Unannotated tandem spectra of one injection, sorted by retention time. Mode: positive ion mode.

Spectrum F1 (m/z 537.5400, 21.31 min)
# MZ	RelativeIntensity
282.2797	100
299.3064	81
281.2959	41
537.5383	10
310.3111	3
254.2483	3
271.2751	3
327.3374	2

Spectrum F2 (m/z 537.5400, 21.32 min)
# MZ	RelativeIntensity
281.3106	100
299.2531	32
282.2543	16
519.5063	10
309.3395	4
253.2415	3

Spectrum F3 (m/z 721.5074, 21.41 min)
# MZ	RelativeIntensity
184.0040	100
185.1393	11
661.3947	3
663.4796	3
703.4636	2
704.4874	2

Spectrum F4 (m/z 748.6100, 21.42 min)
# MZ	RelativeIntensity
184.0170	100
185.0016	18
186.0320	2

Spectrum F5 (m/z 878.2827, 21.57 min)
# MZ	RelativeIntensity
829.3203	100
237.1040	16
828.4387	11
607.2004	4
311.1395	2

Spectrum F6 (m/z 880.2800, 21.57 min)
# MZ	RelativeIntensity
237.0798	100
238.0804	24
239.0761	21
311.0984	5
163.0607	4
223.0638	3
313.0958	2
207.0686	2

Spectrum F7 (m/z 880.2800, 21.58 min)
# MZ	RelativeIntensity
831.2277	100
830.5684	19
237.0474	11
238.0847	3
239.0688	3
609.2596	2

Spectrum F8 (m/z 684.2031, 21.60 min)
# MZ	RelativeIntensity
341.0185	100
359.0293	62
355.0705	62
221.0848	44
429.0897	38
149.0451	25
225.0433	24
281.0518	18
400.9852	15
285.0104	15
239.0955	11
299.0621	10
266.9995	9
207.0328	9
147.0658	8
475.0043	7
223.0642	6
418.9956	4
415.0375	3
324.9865	3
295.1032	3
167.0556	2
489.0565	2

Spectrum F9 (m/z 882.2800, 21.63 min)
# MZ	RelativeIntensity
237.0799	100
239.0763	60
238.0804	46
240.0773	11
311.0984	5
163.0608	4
313.0971	4
241.0710	3
223.0642	3
312.0980	3
207.0693	2

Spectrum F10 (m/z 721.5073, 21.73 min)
# MZ	RelativeIntensity
184.0735	100
185.0784	12
345.2477	10
470.4001	10
529.3015	9
98.8639	9
686.2866	9
435.4650	9
367.7289	9
221.0190	8
464.2103	8
98.0323	8
550.0203	8
697.8594	8

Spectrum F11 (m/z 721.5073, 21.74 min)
# MZ	RelativeIntensity
721.5079	100
703.5143	10
661.4028	10
184.0706	8
663.5980	6
704.5705	6
636.3712	5
702.8356	5
591.3322	5
633.4728	3
647.3893	3
662.8004	2
645.3779	2
531.3306	2
665.6260	2
297.2073	2
477.3206	2
542.6705	2
687.4599	2
475.4230	2
478.0852	2
395.2688	2
493.3231	2
686.4681	2
157.1119	2
479.3679	1
288.3260	1
521.4795	1
710.5500	1
481.5321	1
639.6039	1
519.5433	1
675.7037	1
369.3318	1
589.4073	1
437.5103	1

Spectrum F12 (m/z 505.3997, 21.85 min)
# MZ	RelativeIntensity
447.2863	100
163.0158	34
184.8916	29
446.2737	29
325.7528	28
219.8062	27
179.1740	26
405.6543	26
137.8825	25
92.1163	23
130.1206	23
191.8357	22
313.0455	21
177.0670	21
313.9691	21
102.8878	21
272.9360	21

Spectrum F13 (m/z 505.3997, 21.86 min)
# MZ	RelativeIntensity
496.9985	100
487.4081	37
447.3407	33
488.3092	25
445.3582	13
412.6626	10
446.3069	7
469.3631	7
417.3383	6
476.3195	4
475.2899	4
449.2419	4
370.8751	4
405.2701	4
448.0562	3
123.0547	3
461.2589	3
343.8383	3
464.3027	3
269.1764	3
419.6566	3
443.3315	3
431.4061	3
320.2830	3
477.5336	3
243.1247	3
459.4423	3
375.3704	3
283.2765	3
453.1708	3
421.3316	3
253.0817	3
305.3431	3
497.7646	3
191.1213	2
205.0626	2

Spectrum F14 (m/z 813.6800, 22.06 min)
# MZ	RelativeIntensity
184.0575	100
185.0672	26
795.7401	26
186.0499	9
754.5812	8
753.6385	6
796.7419	3

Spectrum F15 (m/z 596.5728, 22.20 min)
# MZ	RelativeIntensity
163.1115	100
133.0867	81
211.2048	70
98.1229	50
401.7427	50
241.7678	46
394.4394	45

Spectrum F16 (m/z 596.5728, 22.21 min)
# MZ	RelativeIntensity
579.4146	100
523.2546	39
578.4461	30
538.2711	15
537.4748	13
467.3580	12
577.5738	11
535.9887	10
466.3510	8
539.2182	7
511.1366	6
411.3330	6
383.3052	5
561.4462	4
447.0863	4
512.1430	4
312.2925	4
536.6635	4
533.4139	3
515.1241	3
564.5549	3
525.4489	3
350.9954	3
465.4030	3
497.3349	3
469.7466	3
587.9990	3
311.2754	3
327.2083	3
355.2795	3
339.3051	3
367.1221	2
554.3486	2
451.4024	2
384.7052	2
520.3643	2

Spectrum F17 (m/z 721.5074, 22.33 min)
# MZ	RelativeIntensity
184.0737	100
559.6918	30
538.3239	27
159.9879	26
268.8083	26
469.2111	25
330.2132	25
237.2035	24
131.9896	20

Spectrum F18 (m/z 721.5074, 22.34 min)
# MZ	RelativeIntensity
703.6295	100
661.5251	68
636.3067	67
663.3771	54
685.5955	42
682.9351	35
658.6548	34
591.4092	30
704.7126	28
184.1058	27
662.4693	26
579.5337	21
664.3373	21
702.7345	19
437.3458	18
607.4254	16
373.1401	16
694.7324	16
523.4851	16
318.9547	16
637.0892	15
435.2230	14
595.6617	14
503.2856	13
633.4577	13
712.5769	13
686.6021	13
495.9183	13
509.3926	13
447.3559	12
677.6042	12
665.3730	12
657.9539	12
581.4047	12
253.1294	12
433.2065	11

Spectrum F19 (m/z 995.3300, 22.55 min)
# MZ	RelativeIntensity
741.6215	100
742.6685	97
977.5802	69
936.6943	55
910.4936	37
909.5634	35
935.8920	34
629.2635	33
934.7870	31
893.8561	21
979.0015	20
689.7534	20
476.4539	19
812.8348	19
957.5878	18
902.7819	16
932.5511	16
976.7116	16
866.4466	14
962.9427	14
848.8378	13
711.5891	13
480.0878	13
830.7029	13
879.4507	13
635.7742	13
921.2850	13
913.7803	12
379.8800	12
838.5671	12
457.3580	12
695.9885	12
824.5392	12
941.7742	11
842.6180	11
767.0847	11

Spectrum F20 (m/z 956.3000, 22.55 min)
# MZ	RelativeIntensity
237.0798	100
239.0762	49
238.0804	43
240.0777	9
223.0639	5
163.0610	4
311.0988	4
241.0719	3
313.0968	3
207.0696	3
225.0600	3
312.0991	2

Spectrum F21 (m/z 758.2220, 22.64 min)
# MZ	RelativeIntensity
281.0517	100
341.0184	72
299.0620	63
415.0374	56
149.0451	56
359.0291	48
221.0847	48
355.0705	47
225.0432	27
147.0659	19
429.0893	17
344.9768	14
239.0955	13
326.9662	11
285.0102	11
207.0327	10
167.0557	7
475.0042	7
266.9996	7
400.9848	5
503.1074	4
223.0639	3
295.1038	3
209.0119	2

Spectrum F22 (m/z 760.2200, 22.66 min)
# MZ	RelativeIntensity
281.0518	100
149.0451	79
299.0622	59
341.0185	54
221.0848	52
282.0523	44
283.0490	36
417.0354	36
415.0373	36
184.0737	35
359.0291	35
355.0704	33
225.0433	33
342.0193	32
343.0164	31
147.0660	28
416.0388	28
300.0629	27
356.0713	21
301.0596	21
357.0682	20
360.0295	20
361.0271	20
222.0854	15
239.0952	14
207.0327	12
223.0807	12
429.0894	12
285.0107	11
431.0877	10
151.0417	10
344.9771	9
167.0558	9
326.9652	8
430.0908	8
226.0436	8

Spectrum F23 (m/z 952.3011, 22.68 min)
# MZ	RelativeIntensity
903.2137	100
237.0107	12
681.2890	4
934.8353	4
607.1590	3
311.2126	3
933.8407	3
892.8044	2
894.4829	2
893.6176	2

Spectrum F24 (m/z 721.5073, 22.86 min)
# MZ	RelativeIntensity
703.9854	100
685.5268	59
663.2396	52
661.6464	51
703.1122	48
660.9711	42
636.2722	39
686.5815	25
477.4240	24
689.5563	23
677.1385	22
545.3559	20
387.2649	18
563.4188	18
691.4468	17
705.0089	17
591.3997	15
665.5186	14
465.3146	13
605.3875	13
619.3892	13
493.8086	13
712.1025	12
537.5231	12
481.4605	12
633.4570	12
447.2537	11
713.2731	11
659.8295	11
657.6594	11
637.0598	10
658.6042	10
283.2823	10
469.4465	10
587.9029	10
593.6594	9

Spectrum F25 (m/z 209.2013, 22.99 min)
# MZ	RelativeIntensity
191.0076	100
149.0751	83
167.0312	49
139.1218	36
152.1096	24
100.1316	18
153.1410	14
124.1539	12
166.1155	9
151.1018	7
181.1032	4
168.0358	4
163.0587	4
135.0442	3
127.1677	3
177.1359	2

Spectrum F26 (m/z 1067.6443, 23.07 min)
# MZ	RelativeIntensity
899.4565	100
955.5193	98
843.3945	81
1011.5807	18
787.3315	17

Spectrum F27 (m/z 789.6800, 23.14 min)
# MZ	RelativeIntensity
184.0409	100
185.0298	26
771.6946	23
186.0040	9
733.3165	9

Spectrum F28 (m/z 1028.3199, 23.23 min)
# MZ	RelativeIntensity
237.0797	100
238.0802	24
239.0762	14
223.0640	6
311.0985	6
163.0607	4
207.0691	4

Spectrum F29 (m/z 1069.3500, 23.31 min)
# MZ	RelativeIntensity
1013.6534	100
787.4843	19
788.5258	16
1012.6368	15
956.7425	7
785.6169	6
1010.7871	5
957.6005	5
833.8783	5
760.4631	5
1010.0053	4
895.4589	4
869.7854	4
1050.9700	4
1033.5262	4
343.1389	4
953.5054	4
1051.7623	3
695.4199	3
611.5912	3
879.9371	3
986.9072	3
813.7014	3
967.8565	2
1015.0502	2
963.2570	2
713.5966	2
913.9225	2
744.0270	2

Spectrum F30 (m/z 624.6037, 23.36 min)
# MZ	RelativeIntensity
606.6821	100
607.4458	48
566.5354	46
615.7375	41
564.3002	27
512.3255	26
450.2575	25
503.8424	22
568.3472	21
567.3242	15
537.1963	15
392.9478	13
589.5045	13
193.9324	12
590.3550	12
524.7116	11
221.0926	11
569.7468	10
591.6851	10
240.1143	10
577.9808	10
357.1565	9
548.5416	9
460.4776	9
550.6955	9
596.0847	8
502.7432	8
396.1465	8
157.1354	8
471.8074	8
489.9985	8
609.5013	8
506.0652	7
616.5890	7
549.3177	6
512.9753	6

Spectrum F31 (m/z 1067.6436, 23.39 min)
# MZ	RelativeIntensity
955.5193	100
899.4575	21
1011.5830	11
843.3963	4

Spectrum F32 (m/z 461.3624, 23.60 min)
# MZ	RelativeIntensity
289.1909	100
303.1157	87
141.1008	80
155.1417	64
99.0889	44
85.1097	38
307.1635	37
461.3569	31
321.2250	27
443.3788	11
149.0666	10
452.9790	7
401.1620	7
403.3145	4
444.3242	4
301.9011	4
97.1289	3
425.3484	2
426.3864	2

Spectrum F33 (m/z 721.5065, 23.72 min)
# MZ	RelativeIntensity
569.3955	100
295.1967	90
493.3719	85
539.9457	84
544.2739	84
397.8841	83
134.9544	81
531.8235	80
404.3812	79
263.9254	78
366.7444	72

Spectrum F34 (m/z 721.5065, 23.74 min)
# MZ	RelativeIntensity
661.3687	100
703.8050	81
663.4906	72
704.6942	51
703.0342	43
677.3456	27
636.2811	26
662.2846	25
647.4681	22
685.4594	21
595.2664	17
635.3153	16
637.0099	16
591.4265	15
691.4279	14
686.6755	13
389.3872	13
239.1082	12
369.2202	11
442.2948	11
365.1755	11
693.7870	10
441.2290	10
633.2156	10
457.3344	10
310.3716	10
571.9689	10
629.2974	10
631.4529	9
628.2338	9
387.1782	9
472.3875	9
639.2692	9
227.1731	9
287.1605	9
299.2216	9

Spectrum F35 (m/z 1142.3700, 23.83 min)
# MZ	RelativeIntensity
797.5402	100
1124.3232	75
1104.0059	52
1125.9419	51
1085.1449	48
1091.7019	45
855.9475	35
1125.0234	28
498.8545	27
1010.8151	25
798.7876	23
1057.2203	22
1033.0925	22
1082.9299	20
806.5266	19
1042.0057	18
739.3392	17
1068.2833	16
585.5194	16
886.7031	15
816.4223	14
1099.4362	12
901.8832	12
1086.8822	12
813.8726	10
987.6783	10
1060.1787	7
1107.1144	5

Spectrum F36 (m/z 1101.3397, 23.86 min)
# MZ	RelativeIntensity
1054.3506	100
1053.6249	23
237.1673	4
1052.5719	3

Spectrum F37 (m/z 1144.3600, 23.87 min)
# MZ	RelativeIntensity
1086.7838	100
1084.4293	80
1125.9885	75
1108.8043	67
1059.2467	52
817.8771	37
888.8337	33
704.6686	28
985.4520	27
862.7459	26
1126.7700	25
860.8446	25
733.4526	24
644.1325	24
956.8061	24
812.8568	22
1096.6907	22
856.7810	22
1112.9590	21
1045.8324	20
583.5538	20
1000.1855	19
1051.9144	18
987.5706	16
831.8422	16
1091.6262	16
854.5172	15
671.0993	15
833.3832	15
1102.8402	15
971.0947	15
1072.4999	15
655.4299	14
933.0826	14
862.0212	13
428.3588	13

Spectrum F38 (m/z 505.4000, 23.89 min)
# MZ	RelativeIntensity
497.0310	100
487.5054	28
488.3583	20
447.3573	12
445.3724	11
446.3291	11
469.2039	8
421.1570	7
463.2565	6
252.8889	6
374.9911	5
429.3477	4
417.1425	4
361.0844	4
370.7180	4
387.3965	3
385.3580	3
291.0307	3
486.7660	3
283.1954	3
420.2859	3
393.3237	3
461.3145	3
319.2662	3
384.3266	3
389.2236	3
489.2213	3
354.9996	3
469.9744	3
493.9572	2
464.1862	2
360.2107	2
267.0839	2
443.4236	2
287.3511	2
321.2823	2

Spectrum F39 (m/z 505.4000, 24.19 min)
# MZ	RelativeIntensity
505.3941	100
496.9080	68
487.3611	23
488.3169	17
445.1669	16
407.3106	13
447.3535	11
497.5357	10
446.2129	7
417.4166	6
253.0273	6
419.9523	6
496.0381	5
463.4084	5
309.1271	4
489.2802	4
408.3222	4
444.4937	4
260.9915	4
329.1239	4
428.1972	4
425.2299	3
393.1408	3
391.1155	3
385.3386	3
421.1006	3
387.9620	3
307.0189	3
193.0766	3
235.2718	3
295.3203	3
467.1233	3
471.2013	2
431.4279	2
347.1443	2
109.1160	2

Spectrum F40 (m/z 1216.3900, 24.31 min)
# MZ	RelativeIntensity
1131.3230	100
1100.3706	86
1198.1117	68
1156.3300	66
1198.8488	63
1122.6876	48
558.1042	34
853.7581	32
1180.7683	28
1177.8220	27
1178.8898	24
1008.8171	22
1016.3581	21
1115.3025	21
1073.0371	21
641.5072	16
1177.1134	15
1166.9874	15
1153.0636	14
811.3373	14
562.2559	14
1097.9026	14
519.6852	14
1133.8126	14
1098.7329	13
1132.0511	13
890.7609	13
664.5118	12
869.6996	11
532.3766	10
887.7736	9
847.4424	7
773.8695	6
872.6555	5

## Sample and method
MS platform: LTQ Velos ETD
Method: LC-MS/MS lipidomics, positive mode
Run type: pooled QC
Project: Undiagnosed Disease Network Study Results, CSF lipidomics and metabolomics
